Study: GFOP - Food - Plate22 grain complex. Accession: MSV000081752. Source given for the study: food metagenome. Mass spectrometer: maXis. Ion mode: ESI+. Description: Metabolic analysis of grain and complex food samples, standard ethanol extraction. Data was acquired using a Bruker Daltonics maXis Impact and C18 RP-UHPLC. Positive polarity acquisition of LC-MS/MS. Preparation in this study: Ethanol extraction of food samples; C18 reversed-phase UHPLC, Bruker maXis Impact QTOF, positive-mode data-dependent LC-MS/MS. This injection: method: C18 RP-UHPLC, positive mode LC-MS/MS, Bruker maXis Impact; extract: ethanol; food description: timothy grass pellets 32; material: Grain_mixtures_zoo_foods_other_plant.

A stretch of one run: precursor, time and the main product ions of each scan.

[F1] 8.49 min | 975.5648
```text
(975.566 100)
(681.352 3)
(697.365 3)
(335.261 2)
(697.330 2)
(612.467 2)
(259.201 2)
(611.457 2)
(973.562 2)
(333.232 1)
```

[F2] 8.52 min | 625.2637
```text
(622.028 100)
(623.032 25)
(540.005 13)
(477.989 5)
(558.016 5)
(393.970 3)
```

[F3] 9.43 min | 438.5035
```text
(438.503 100)
(191.176 4)
```

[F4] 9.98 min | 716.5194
```text
(575.503 100)
(576.508 37)
(184.072 23)
(306.281 7)
(621.472 5)
(577.515 5)
(135.115 5)
(263.238 5)
(599.491 4)
(239.233 4)
(304.262 3)
(313.273 3)
```

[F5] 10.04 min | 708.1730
```text
(184.073 100)
(708.172 26)
(704.621 22)
(705.624 17)
(185.074 9)
(706.623 8)
(357.068 7)
(361.029 6)
(285.007 4)
(356.068 4)
(147.100 4)
(432.086 3)
(373.104 3)
(301.061 3)
```

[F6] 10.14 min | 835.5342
```text
(184.073 100)
(575.503 61)
(576.507 27)
(832.583 9)
(577.512 6)
(833.589 6)
(185.078 6)
```

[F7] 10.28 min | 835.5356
```text
(184.073 100)
(575.505 84)
(576.507 48)
(577.513 11)
(832.586 9)
(185.076 7)
(833.596 7)
(263.236 5)
(239.238 4)
(313.275 4)
```

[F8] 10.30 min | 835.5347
```text
(184.073 100)
(575.503 83)
(576.507 32)
(832.587 9)
(577.510 9)
(185.078 7)
(239.236 5)
(833.597 5)
(313.274 4)
(123.118 4)
(263.237 3)
```

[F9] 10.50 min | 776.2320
```text
(355.069 100)
(184.073 86)
(299.062 57)
(359.027 50)
(371.101 40)
(223.062 35)
(356.071 31)
(285.010 29)
(357.066 25)
(429.089 21)
(372.101 19)
(360.032 16)
(225.042 15)
(300.064 15)
```

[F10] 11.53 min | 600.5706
```text
(121.065 100)
(600.570 64)
(138.090 44)
(122.067 8)
(139.093 5)
(103.055 4)
```

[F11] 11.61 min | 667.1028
```text
(667.103 100)
(651.435 8)
(423.261 7)
```

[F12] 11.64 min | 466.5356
```text
(466.536 100)
(465.229 10)
(466.463 5)
```

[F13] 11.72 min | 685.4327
```text
(685.436 100)
(683.423 4)
(533.329 3)
```

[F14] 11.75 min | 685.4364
```text
(685.435 100)
(423.264 1)
```

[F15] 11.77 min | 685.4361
```text
(685.436 100)
```

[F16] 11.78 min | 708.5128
```text
(607.391 100)
(551.329 96)
(495.266 82)
(663.454 81)
(664.457 42)
(608.393 41)
(552.334 36)
(496.270 26)
(439.205 12)
(609.396 7)
(665.466 5)
(553.337 5)
(440.205 5)
(184.076 4)
```

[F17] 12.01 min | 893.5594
```text
(539.242 100)
(540.246 39)
(893.557 35)
(615.258 27)
(616.261 10)
(541.248 7)
(583.231 4)
```

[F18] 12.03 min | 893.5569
```text
(539.242 100)
(893.555 36)
(540.245 35)
(615.258 31)
(616.262 10)
(541.250 7)
(614.252 4)
(583.233 3)
```

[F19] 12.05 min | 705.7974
```text
(705.800 100)
(184.073 10)
(495.268 10)
(663.451 8)
(551.331 8)
(607.382 8)
(423.268 7)
(690.126 7)
(452.278 5)
(510.322 5)
(481.305 5)
(649.412 5)
(690.464 5)
(87.045 5)
```

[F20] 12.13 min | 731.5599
```text
(363.214 100)
(731.558 82)
(364.218 31)
```
